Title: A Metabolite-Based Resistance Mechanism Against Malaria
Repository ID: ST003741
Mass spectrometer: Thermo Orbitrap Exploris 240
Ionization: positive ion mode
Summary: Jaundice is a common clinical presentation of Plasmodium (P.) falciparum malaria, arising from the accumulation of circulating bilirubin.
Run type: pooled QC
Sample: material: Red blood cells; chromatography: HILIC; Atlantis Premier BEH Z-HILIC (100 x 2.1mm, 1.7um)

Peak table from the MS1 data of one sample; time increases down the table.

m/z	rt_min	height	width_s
277.1578	16.76	1.6e5	7
848.7188	16.76	1.5e5	11
891.4685	16.76	1.5e5	20
889.8221	16.76	1.5e5	19
845.2765	16.76	1.4e5	13
714.8920	16.76	1.3e5	7
889.9953	16.76	1.3e5	11
839.3315	16.76	1.3e5	7
843.1620	16.76	9.3e4	5
892.7050	16.76	9.1e4	9
893.4105	16.78	3.7e5	9
799.8403	16.78	2.6e5	6
798.0001	16.78	2.2e5	14
895.0562	16.78	1.7e5	6
893.5872	16.78	1.7e5	18
859.8652	16.78	1.4e5	17
850.2206	16.78	1.3e5	7
806.4722	16.78	1.2e5	11
840.7210	16.78	1.1e5	24
844.1667	16.78	9.0e4	12
843.8888	16.79	3.9e5	16
844.9422	16.79	2.9e5	21
892.1748	16.79	2.9e5	18
721.3357	16.79	2.3e5	6
838.1062	16.79	1.0e5	6
896.4654	16.79	9.5e4	21
845.1103	16.81	2.8e5	9
759.1512	16.81	2.3e5	10
894.2321	16.81	2.2e5	14
801.6280	16.81	1.4e5	13
891.6464	16.81	1.3e5	12
894.2899	16.81	1.2e5	13
839.8860	16.81	1.0e5	11
804.6807	16.83	1.2e5	6
885.5765	16.83	1.2e5	8
895.6421	16.83	1.1e5	8
848.1645	16.83	1.0e5	4
239.9662	16.83	9.5e4	12
721.5246	16.83	8.7e4	9
797.7900	16.84	2.1e5	5
757.0003	16.84	2.0e5	14
758.2485	16.84	1.7e5	6
848.1080	16.84	1.2e5	7
845.9412	16.84	6.3e4	7
760.5501	16.86	1.8e5	13
723.1445	16.86	1.8e5	18
760.7010	16.86	1.7e5	8
845.3877	16.86	1.1e5	8
795.2615	16.86	1.1e5	6
798.6319	16.87	2.7e5	29
799.6316	16.87	2.5e5	9
759.7519	16.87	1.6e5	13
170.1172	16.87	1.4e5	39
888.1147	16.87	1.4e5	10
228.1954	16.89	2.8e5	41
796.7370	16.89	2.3e5	29
795.4190	16.89	1.1e5	18
847.9971	16.89	9.0e4	10
795.5260	16.89	8.9e4	6
841.9424	16.89	8.6e4	8
97.0758	16.89	6.4e4	10
850.2787	16.90	1.5e5	16
796.3682	16.90	1.5e5	38
794.8407	16.90	1.5e5	10
838.2199	16.90	1.4e5	12
892.8798	16.90	1.4e5	40
840.8880	16.90	1.3e5	28
838.6659	16.90	1.2e5	10
188.1277	16.90	1.1e5	38
839.9415	16.90	1.1e5	15
802.5784	16.90	9.0e4	10
268.1037	16.90	8.7e4	72
897.4062	16.90	7.3e4	10
614.1618	16.90	7.2e4	37
849.0514	16.90	6.8e4	5
759.2513	16.92	4.3e5	14
888.1733	16.92	1.1e5	10
892.5862	16.92	1.1e5	11
846.9406	16.92	9.9e4	15
805.7397	16.92	8.5e4	6
837.2739	16.92	8.2e4	6
130.0860	16.92	6.6e4	6
128.0703	16.92	6.6e4	20
847.0528	16.92	6.3e4	7
838.7758	16.93	1.6e5	30
794.7871	16.93	1.3e5	14
840.8332	16.93	1.2e5	12
794.6311	16.93	9.0e4	7
186.2212	16.93	5.4e4	9
800.0499	16.95	1.6e5	23
896.5235	16.95	1.5e5	9
845.3310	16.95	1.2e5	5
796.5253	16.95	1.1e5	14
893.8202	16.95	1.1e5	10
794.4202	16.95	9.0e4	7
887.1709	16.95	7.0e4	6
840.3320	16.96	2.6e5	20
840.5545	16.96	1.9e5	23
847.2747	16.96	1.4e5	15
892.4687	16.96	1.1e5	17
892.7046	16.96	9.9e4	5
885.6318	16.96	9.1e4	13
760.2500	16.96	8.5e4	5
104.0703	16.96	6.7e4	21
885.5756	16.98	1.4e5	4
797.7380	16.98	1.3e5	9
846.0565	16.98	1.3e5	15
845.9961	16.98	1.1e5	23
838.1637	16.98	1.0e5	6
801.2622	16.98	9.9e4	7
796.5779	16.98	8.2e4	18
891.9985	16.99	3.0e5	5
796.0522	16.99	1.8e5	18
889.5863	16.99	1.4e5	11
795.9992	16.99	9.8e4	8
851.7716	16.99	5.9e4	8
843.5556	17.01	4.7e5	30
840.9999	17.01	3.9e5	14
891.5275	17.01	1.8e5	9
838.8874	17.01	1.6e5	34
846.1646	17.01	1.4e5	23
848.4985	17.01	1.3e5	6
838.2752	17.01	1.3e5	13
839.7763	17.01	1.3e5	9
840.7206	17.01	1.2e5	15
759.1004	17.01	1.2e5	21
840.0544	17.01	1.0e5	7
802.1546	17.01	7.9e4	26
802.0490	17.01	7.1e4	7
723.2875	17.03	2.8e5	15
800.1564	17.03	2.2e5	6
797.5798	17.03	1.4e5	15
794.5766	17.03	1.3e5	13
805.5815	17.03	1.2e5	15
714.4747	17.03	1.2e5	8
882.4099	17.03	1.2e5	19
843.2210	17.03	1.2e5	9
758.7502	17.03	1.2e5	7
760.3502	17.03	1.1e5	10
795.3669	17.03	1.0e5	7
762.3486	17.03	8.8e4	6
846.3335	17.03	6.8e4	7
850.3361	17.04	1.6e5	11
723.5266	17.04	1.5e5	7
850.1661	17.04	1.1e5	13
756.3986	17.04	1.0e5	28
795.9458	17.04	9.2e4	7
721.1445	17.06	3.2e5	8
723.2400	17.06	2.8e5	23
840.4426	17.06	2.4e5	7
797.8946	17.06	1.9e5	13
756.4992	17.06	1.7e5	18
721.4780	17.06	1.5e5	16
887.4663	17.06	1.3e5	6
843.1649	17.06	1.2e5	20
210.1096	17.06	1.0e5	30
839.1085	17.06	9.5e4	10
896.0576	17.06	6.4e4	11
842.6101	17.07	2.2e5	19
798.0525	17.07	1.8e5	20
893.9360	17.07	1.7e5	6
779.9732	17.07	1.7e5	26
802.4187	17.07	1.7e5	13
796.2098	17.07	1.7e5	22
723.4786	17.07	1.6e5	37
891.2936	17.07	1.5e5	15
721.0965	17.07	1.5e5	28
805.6347	17.07	1.4e5	18
796.4739	17.07	1.4e5	20
844.9988	17.07	1.3e5	26
850.2242	17.07	1.0e5	9
857.9694	17.07	9.9e4	25
801.3141	17.07	8.7e4	11
794.2605	17.07	7.5e4	4
795.3160	17.07	7.0e4	13
858.4489	17.07	6.8e4	6
352.2452	17.07	6.7e4	14
840.3877	17.09	2.5e5	21
838.8323	17.09	2.4e5	6
794.8937	17.09	2.1e5	5
844.1647	17.09	1.7e5	18
842.0002	17.09	1.5e5	15
848.2727	17.09	1.2e5	6
896.3466	17.09	9.4e4	5
758.2999	17.09	9.2e4	14
850.0531	17.09	8.5e4	6
344.2273	17.09	6.2e4	21
848.0521	17.09	6.0e4	9
797.3697	17.10	4.8e5	28
857.6690	17.10	3.9e5	40
757.5515	17.10	3.0e5	10
891.7041	17.10	1.7e5	5
840.6651	17.10	1.5e5	9
891.6443	17.10	1.4e5	6
801.5777	17.10	1.3e5	8
797.6320	17.10	1.3e5	36
762.2484	17.10	1.2e5	7
896.4065	17.10	1.1e5	15
794.9461	17.10	1.1e5	18
97.0757	17.10	7.0e4	10
796.7898	17.12	3.7e5	18
892.9981	17.12	2.1e5	22
857.0673	17.12	1.7e5	22
844.2197	17.12	1.6e5	12
799.8409	17.12	1.3e5	21
758.6994	17.12	1.3e5	15
889.7052	17.12	1.3e5	24
893.5858	17.12	1.3e5	7
891.4110	17.12	1.2e5	7
801.4725	17.12	1.1e5	16
888.1155	17.12	1.1e5	6
93.4759	17.12	6.9e4	18
428.0360	17.12	6.8e4	42
757.1007	17.13	4.6e5	7
796.3148	17.13	2.5e5	19
894.1719	17.13	2.3e5	8
794.6303	17.13	1.5e5	7
714.5582	17.13	1.5e5	30
802.3659	17.13	1.2e5	4
889.9391	17.13	1.2e5	35
850.3910	17.13	1.2e5	29
846.6619	17.13	1.1e5	29
845.9400	17.13	9.6e4	16
846.5510	17.13	9.0e4	6
839.2213	17.13	8.8e4	9
368.2192	17.13	5.9e4	12
759.4516	17.15	5.0e5	30
721.1913	17.15	2.9e5	6
798.5782	17.15	2.4e5	16
794.7359	17.15	1.9e5	6
891.7631	17.15	1.9e5	6
798.8411	17.15	1.6e5	9
896.5232	17.15	1.4e5	18
802.6268	17.15	1.3e5	8
794.9987	17.15	1.3e5	11
888.3503	17.15	1.2e5	27
895.4663	17.15	1.1e5	7
797.7363	17.15	9.4e4	15
885.5779	17.15	7.7e4	9
130.0860	17.15	5.5e4	10
797.4220	17.16	4.6e5	6
757.4514	17.16	4.4e5	9
841.7232	17.16	3.2e5	25
797.4749	17.16	2.9e5	19
796.2626	17.16	1.8e5	14
842.9443	17.16	1.7e5	14
794.8413	17.16	1.6e5	12
794.6825	17.16	1.6e5	8
797.8411	17.16	1.5e5	10
756.4502	17.16	1.4e5	9
889.9983	17.16	1.4e5	28
846.7747	17.16	1.4e5	10
890.0568	17.16	1.3e5	8
714.8088	17.16	1.3e5	34
149.9525	17.16	1.2e5	38
756.5993	17.16	1.1e5	5
888.1752	17.16	1.1e5	18
841.8877	17.16	1.1e5	13
838.4974	17.16	1.1e5	8
885.4647	17.16	1.0e5	9
848.1085	17.16	1.0e5	12
841.6673	17.18	4.5e5	22
844.2742	17.18	1.8e5	9
846.7191	17.18	1.5e5	12
839.6638	17.18	1.5e5	21
840.2770	17.18	1.5e5	32
758.1007	17.18	1.1e5	8
757.6515	17.18	1.1e5	18
837.8850	17.18	9.2e4	11
714.9758	17.18	9.0e4	18
832.3436	17.18	6.9e4	6
759.6521	17.20	3.0e5	13
844.5516	17.20	1.9e5	16
838.0514	17.20	1.7e5	9
800.3137	17.20	1.5e5	18
799.9451	17.20	1.4e5	23
838.7193	17.20	1.4e5	18
888.8801	17.20	1.2e5	18
758.8501	17.20	1.1e5	14
892.5863	17.20	1.1e5	11
850.4462	17.20	1.0e5	17
723.5261	17.20	7.0e4	5
93.4697	17.20	6.8e4	7
796.1569	17.21	2.5e5	13
843.0557	17.21	2.2e5	5
757.7019	17.21	1.2e5	30
714.8923	17.21	1.2e5	18
892.5280	17.21	1.2e5	16
758.8004	17.21	9.0e4	7
93.4821	17.21	7.1e4	21
897.9892	17.21	6.9e4	6
250.1773	17.21	6.5e4	30
799.5279	17.23	5.2e5	13
723.3830	17.23	2.2e5	14
838.1069	17.23	2.1e5	6
846.8293	17.23	1.9e5	24
889.6451	17.23	1.8e5	9
799.8928	17.23	1.7e5	9
794.5766	17.23	1.5e5	7
798.7892	17.23	1.4e5	20
192.9759	17.23	1.3e5	48
896.7577	17.23	1.2e5	15
838.2748	17.23	1.2e5	9
839.6098	17.23	1.0e5	5
839.3880	17.23	9.9e4	17
755.0989	17.23	9.5e4	10
802.6824	17.23	6.5e4	11
93.4883	17.23	5.7e4	6
88.5562	17.23	5.7e4	6
843.4440	17.24	3.2e5	12
800.1020	17.24	2.2e5	10
796.4200	17.24	2.1e5	6
794.7883	17.24	1.9e5	6
802.3133	17.24	1.8e5	24
840.6649	17.24	1.5e5	8
890.2918	17.24	1.4e5	16
760.0478	17.24	1.4e5	16
846.9409	17.24	1.4e5	21
885.6320	17.24	1.3e5	14
891.4675	17.24	1.2e5	9
759.8013	17.24	1.2e5	16
780.0638	17.24	1.1e5	6
721.5257	17.24	1.0e5	7
758.1505	17.24	9.9e4	12
895.3456	17.24	7.5e4	6
897.5827	17.24	6.6e4	6
841.7784	17.26	2.9e5	5
757.6016	17.26	2.8e5	19
799.0531	17.26	2.8e5	16
721.3347	17.26	2.4e5	7
759.7019	17.26	2.3e5	33
847.0498	17.26	1.9e5	4
889.8798	17.26	1.8e5	11
842.0549	17.26	1.4e5	12
846.9968	17.26	1.3e5	9
888.4095	17.26	1.2e5	18
798.9474	17.26	1.2e5	16
841.8346	17.26	1.2e5	28
797.6843	17.26	1.2e5	26
758.7512	17.26	1.2e5	10
802.5228	17.26	1.0e5	7
887.4644	17.26	9.7e4	4
795.6833	17.26	8.8e4	6
794.1052	17.26	8.4e4	15
885.7967	17.26	8.3e4	10
846.3310	17.26	8.0e4	7
895.9368	17.26	7.8e4	9
69.0446	17.26	7.2e4	76
844.1096	17.27	2.4e5	9
779.8820	17.27	2.2e5	33
838.8320	17.27	1.6e5	13
758.5494	17.27	1.4e5	10
794.7343	17.27	1.2e5	6
888.0567	17.27	1.1e5	23
843.2202	17.27	1.1e5	19
849.1083	17.27	9.1e4	13
801.3123	17.27	9.0e4	9
848.2725	17.27	7.3e4	5
889.1175	17.27	7.1e4	6
895.2311	17.27	6.9e4	12
757.5017	17.29	4.2e5	9
891.1180	17.29	3.6e5	34
893.4118	17.29	3.3e5	5
723.4308	17.29	2.3e5	8
844.7754	17.29	2.1e5	13
845.8869	17.29	1.7e5	12
889.8224	17.29	1.7e5	10
840.2200	17.29	1.6e5	11
891.5862	17.29	1.5e5	15
802.4705	17.29	1.3e5	30
894.2902	17.29	1.2e5	22
894.6406	17.29	1.2e5	17
798.4736	17.29	1.1e5	16
793.9447	17.29	1.0e5	26
805.6861	17.29	9.1e4	10
805.4228	17.29	8.7e4	10
802.3661	17.29	7.6e4	14
840.8315	17.29	7.4e4	8
838.1635	17.30	1.3e5	13
893.8199	17.30	1.2e5	10
892.4103	17.30	1.2e5	11
893.5882	17.30	1.1e5	10
891.7619	17.30	9.8e4	11
759.9486	17.30	9.6e4	6
793.9992	17.30	7.9e4	9
723.1920	17.32	2.5e5	14
843.3316	17.32	2.1e5	8
894.5263	17.32	1.6e5	8
797.8434	17.32	1.5e5	6
758.4000	17.32	1.4e5	9
151.0962	17.32	1.4e5	308
839.4429	17.32	1.3e5	6
845.0523	17.32	1.2e5	10
890.0565	17.32	1.1e5	7
841.9443	17.32	1.0e5	16
838.0528	17.32	9.5e4	7
846.4952	17.32	9.3e4	30
760.1990	17.32	9.0e4	6
194.9747	17.32	8.8e4	43
888.4670	17.32	7.0e4	8
